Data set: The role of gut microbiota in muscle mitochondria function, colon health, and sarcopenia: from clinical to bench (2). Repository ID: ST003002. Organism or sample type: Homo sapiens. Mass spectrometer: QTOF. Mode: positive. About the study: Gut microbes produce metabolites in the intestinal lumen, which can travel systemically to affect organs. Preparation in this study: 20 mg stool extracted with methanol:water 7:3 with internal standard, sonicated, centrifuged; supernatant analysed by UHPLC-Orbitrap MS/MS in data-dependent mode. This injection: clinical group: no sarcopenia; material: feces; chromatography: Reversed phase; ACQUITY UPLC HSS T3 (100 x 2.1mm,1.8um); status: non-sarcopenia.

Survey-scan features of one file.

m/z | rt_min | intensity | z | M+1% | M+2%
453.297 | 9.75 | 3.7e2 | - | - | -
324.289 | 9.75 | 3.2e2 | - | - | -
344.279 | 9.76 | 5.9e2 | - | - | -
610.183 | 9.76 | 4.4e2 | - | - | -
503.334 | 9.78 | 4.4e2 | - | - | -
353.266 | 9.80 | 6.7e2 | - | - | -
401.344 | 9.80 | 3.0e2 | - | - | -
467.239 | 9.81 | 7.5e2 | - | - | -
487.339 | 9.82 | 5.9e2 | - | - | -
80.948 | 9.83 | 5.4e2 | - | - | -
429.319 | 9.84 | 1.0e3 | - | - | -
395.275 | 9.84 | 3.4e2 | - | - | -
639.485 | 9.85 | 6.4e2 | - | - | -
461.136 | 9.85 | 4.7e2 | - | - | -
623.509 | 9.85 | 3.5e2 | - | - | -
501.354 | 9.85 | 9.0e2 | - | - | -
745.428 | 9.85 | 4.7e2 | - | - | -
517.349 | 9.85 | 4.6e2 | - | - | -
339.229 | 9.85 | 4.5e2 | - | - | -
394.272 | 9.85 | 4.3e2 | - | - | -
615.422 | 9.86 | 4.7e2 | - | - | -
499.340 | 9.86 | 4.4e2 | - | - | -
499.372 | 9.86 | 2.7e2 | - | - | -
349.274 | 9.90 | 7.7e2 | - | - | -
443.350 | 9.90 | 5.5e2 | - | - | -
454.388 | 9.91 | 7.7e2 | - | - | -
414.357 | 9.91 | 7.3e2 | - | - | -
485.323 | 9.91 | 4.7e2 | - | - | -
445.330 | 9.91 | 3.7e2 | - | - | -
570.457 | 9.91 | 2.8e2 | - | - | -
470.324 | 9.92 | 8.1e2 | - | - | -
457.291 | 9.92 | 7.9e2 | - | - | -
448.343 | 9.92 | 7.2e2 | - | - | -
482.404 | 9.92 | 3.1e2 | - | - | -
459.346 | 9.92 | 3.0e2 | - | - | -
396.346 | 9.92 | 2.9e2 | - | - | -
81.070 | 9.92 | 2.7e2 | - | - | -
436.340 | 9.93 | 9.6e2 | - | - | -
417.298 | 9.93 | 6.8e2 | - | - | -
455.392 | 9.94 | 3.1e2 | - | - | -
590.308 | 9.94 | 4.1e2 | - | - | -
461.361 | 9.94 | 3.1e2 | - | - | -
279.232 | 9.94 | 3.0e2 | - | - | -
205.143 | 9.95 | 6.6e2 | - | - | -
610.182 | 9.95 | 6.1e2 | - | - | -
297.242 | 9.95 | 4.4e2 | - | - | -
98.975 | 9.96 | 5.6e2 | - | - | -
229.140 | 9.96 | 3.5e2 | - | - | -
207.159 | 9.96 | 2.9e2 | - | - | -
553.279 | 9.97 | 8.7e2 | - | - | -
163.133 | 9.97 | 4.9e2 | - | - | -
688.519 | 9.97 | 4.3e2 | - | - | -
319.224 | 9.97 | 4.2e2 | - | - | -
477.393 | 9.98 | 5.9e2 | - | - | -
499.375 | 9.98 | 4.8e2 | - | - | -
427.244 | 9.99 | 4.0e2 | - | - | -
395.315 | 9.99 | 4.0e2 | - | - | -
546.352 | 10.00 | 3.1e2 | - | - | -
89.060 | 10.00 | 2.5e2 | - | - | -
524.370 | 10.01 | 9.4e2 | - | - | -
644.493 | 10.01 | 7.7e2 | - | - | -
585.471 | 10.01 | 6.6e2 | - | - | -
228.129 | 10.01 | 5.8e2 | - | - | -
104.993 | 10.01 | 5.3e2 | - | - | -
607.453 | 10.02 | 7.5e2 | - | - | -
107.967 | 10.02 | 6.0e2 | - | - | -
158.963 | 10.02 | 5.0e2 | - | - | -
305.245 | 10.02 | 4.7e2 | - | - | -
611.183 | 10.03 | 3.5e2 | - | - | -
445.366 | 10.04 | 4.3e2 | - | - | -
433.331 | 10.05 | 4.1e2 | - | - | -
441.261 | 10.06 | 6.7e2 | - | - | -
605.422 | 10.07 | 3.4e2 | - | - | -
570.457 | 10.07 | 3.1e2 | - | - | -
619.487 | 10.09 | 5.1e2 | - | - | -
253.253 | 10.09 | 3.0e2 | - | - | -
316.285 | 10.09 | 7.9e2 | - | - | -
561.396 | 10.09 | 5.3e2 | - | - | -
663.450 | 10.09 | 2.8e2 | - | - | -
337.213 | 10.10 | 4.0e2 | - | - | -
517.370 | 10.11 | 7.3e2 | - | - | -
702.499 | 10.11 | 4.9e2 | - | - | -
355.282 | 10.11 | 4.5e2 | - | - | -
455.334 | 10.12 | 4.6e2 | - | - | -
474.349 | 10.13 | 3.5e2 | - | - | -
658.473 | 10.14 | 9.2e2 | - | - | -
469.392 | 10.14 | 5.0e2 | - | - | -
98.975 | 10.14 | 3.2e2 | - | - | -
229.140 | 10.14 | 2.7e2 | - | - | -
473.344 | 10.16 | 1.0e3 | - | - | -
614.446 | 10.16 | 8.5e2 | - | - | -
104.993 | 10.17 | 3.8e2 | - | - | -
570.421 | 10.18 | 4.0e2 | - | - | -
400.342 | 10.19 | 3.4e2 | - | - | -
423.362 | 10.19 | 8.6e2 | - | - | -
385.292 | 10.19 | 7.6e2 | - | - | -
408.375 | 10.19 | 4.1e2 | - | - | -
297.242 | 10.19 | 3.8e2 | - | - | -
338.305 | 10.20 | 1.1e3 | - | - | -
163.133 | 10.21 | 4.2e2 | - | - | -
305.245 | 10.21 | 4.1e2 | - | - | -
341.266 | 10.21 | 3.5e2 | - | - | -
419.279 | 10.22 | 1.1e3 | 1 | 36 | -
380.337 | 10.22 | 8.6e2 | - | - | -
279.232 | 10.22 | 3.6e2 | - | - | -
618.426 | 10.23 | 1.0e3 | 1 | 54 | -
343.222 | 10.23 | 4.4e2 | - | - | -
442.264 | 10.23 | 3.0e2 | - | - | -
570.457 | 10.23 | 2.9e2 | - | - | -
130.159 | 10.25 | 5.8e2 | - | - | -
590.309 | 10.25 | 5.2e2 | 1 | 62 | -
579.275 | 10.25 | 2.4e2 | - | - | -
574.319 | 10.26 | 8.4e2 | - | - | -
557.291 | 10.26 | 3.0e2 | - | - | -
293.247 | 10.28 | 1.1e3 | - | - | -
158.964 | 10.28 | 3.5e2 | - | - | -
89.060 | 10.29 | 2.7e2 | - | - | -
612.181 | 10.31 | 4.0e2 | - | - | -
207.159 | 10.31 | 3.5e2 | - | - | -
228.129 | 10.32 | 3.9e2 | - | - | -
469.328 | 10.34 | 1.1e3 | 1 | 48 | -
429.334 | 10.34 | 1.0e3 | 1 | 39 | -
280.263 | 10.34 | 9.1e2 | - | - | -
448.353 | 10.34 | 7.1e2 | - | - | -
447.345 | 10.34 | 4.6e2 | - | - | -
471.342 | 10.35 | 4.2e2 | - | - | -
336.325 | 10.36 | 4.1e2 | - | - | -
329.175 | 10.37 | 5.3e2 | - | - | -
387.289 | 10.37 | 3.3e2 | - | - | -
415.320 | 10.38 | 3.1e2 | - | - | -
355.284 | 10.39 | 8.5e2 | - | - | -
404.291 | 10.39 | 7.0e2 | - | - | -
403.284 | 10.39 | 5.3e2 | - | - | -
337.274 | 10.39 | 5.1e2 | - | - | -
502.358 | 10.39 | 3.3e2 | - | - | -
426.274 | 10.39 | 3.7e2 | - | - | -
539.389 | 10.39 | 3.0e2 | - | - | -
538.386 | 10.42 | 9.7e2 | - | - | -
601.419 | 10.43 | 4.2e2 | - | - | -
283.262 | 10.43 | 2.6e2 | - | - | -
445.366 | 10.44 | 3.7e2 | - | - | -
459.346 | 10.44 | 3.3e2 | - | - | -
207.159 | 10.45 | 3.5e2 | - | - | -
87.044 | 10.46 | 1.1e3 | - | - | -
600.416 | 10.46 | 8.5e2 | - | - | -
612.181 | 10.46 | 3.7e2 | - | - | -
223.206 | 10.46 | 3.4e2 | - | - | -
305.245 | 10.46 | 2.4e2 | - | - | -
205.143 | 10.47 | 5.9e2 | - | - | -
163.133 | 10.47 | 3.6e2 | - | - | -
479.312 | 10.48 | 3.1e2 | - | - | -
501.354 | 10.49 | 1.0e3 | - | - | -
421.310 | 10.49 | 4.4e2 | - | - | -
461.361 | 10.49 | 4.3e2 | - | - | -
746.560 | 10.50 | 4.0e2 | - | - | -
455.313 | 10.54 | 9.2e2 | - | - | -
663.459 | 10.54 | 5.7e2 | - | - | -
355.285 | 10.55 | 4.3e2 | - | - | -
427.303 | 10.56 | 5.9e2 | - | - | -
597.447 | 10.56 | 2.9e2 | - | - | -
441.372 | 10.57 | 6.8e2 | - | - | -
469.329 | 10.58 | 3.2e2 | - | - | -
702.535 | 10.58 | 8.6e2 | - | - | -
297.242 | 10.59 | 5.5e2 | - | - | -
633.468 | 10.59 | 4.3e2 | - | - | -
158.963 | 10.59 | 2.8e2 | - | - | -
367.282 | 10.60 | 7.4e2 | - | - | -
374.303 | 10.60 | 5.2e2 | - | - | -
309.242 | 10.60 | 5.0e2 | - | - | -
279.232 | 10.60 | 3.5e2 | - | - | -
107.967 | 10.61 | 4.2e2 | - | - | -
185.115 | 10.62 | 1.1e3 | - | - | -
352.321 | 10.62 | 7.9e2 | - | - | -
377.305 | 10.63 | 5.6e2 | - | - | -
619.435 | 10.65 | 9.6e2 | 1 | 27 | -
348.287 | 10.66 | 5.0e2 | - | - | -
327.202 | 10.68 | 2.3e2 | - | - | -
575.412 | 10.68 | 8.6e2 | - | - | -
89.060 | 10.68 | 4.0e2 | - | - | -
239.149 | 10.69 | 4.9e2 | - | - | -
531.386 | 10.70 | 1.1e3 | 1 | 33 | -
439.382 | 10.70 | 1.0e3 | - | - | -
444.337 | 10.71 | 7.6e2 | - | - | -
195.122 | 10.71 | 5.2e2 | - | - | -
602.432 | 10.71 | 3.8e2 | - | - | -
540.392 | 10.72 | 4.5e2 | - | - | -
283.175 | 10.73 | 4.3e2 | - | - | -
660.292 | 10.73 | 6.6e2 | 1 | 49 | -
377.325 | 10.77 | 6.1e2 | - | - | -
461.361 | 10.77 | 3.1e2 | - | - | -
350.326 | 10.78 | 7.5e2 | - | - | -
349.273 | 10.78 | 4.8e2 | - | - | -
389.266 | 10.78 | 6.5e2 | - | - | -
616.410 | 10.79 | 3.4e2 | - | - | -
355.282 | 10.80 | 7.2e2 | - | - | -
151.096 | 10.80 | 6.2e2 | - | - | -
314.305 | 10.81 | 8.3e2 | - | - | -
459.346 | 10.81 | 4.9e2 | - | - | -
279.232 | 10.83 | 2.6e2 | - | - | -
158.964 | 10.88 | 3.6e2 | - | - | -
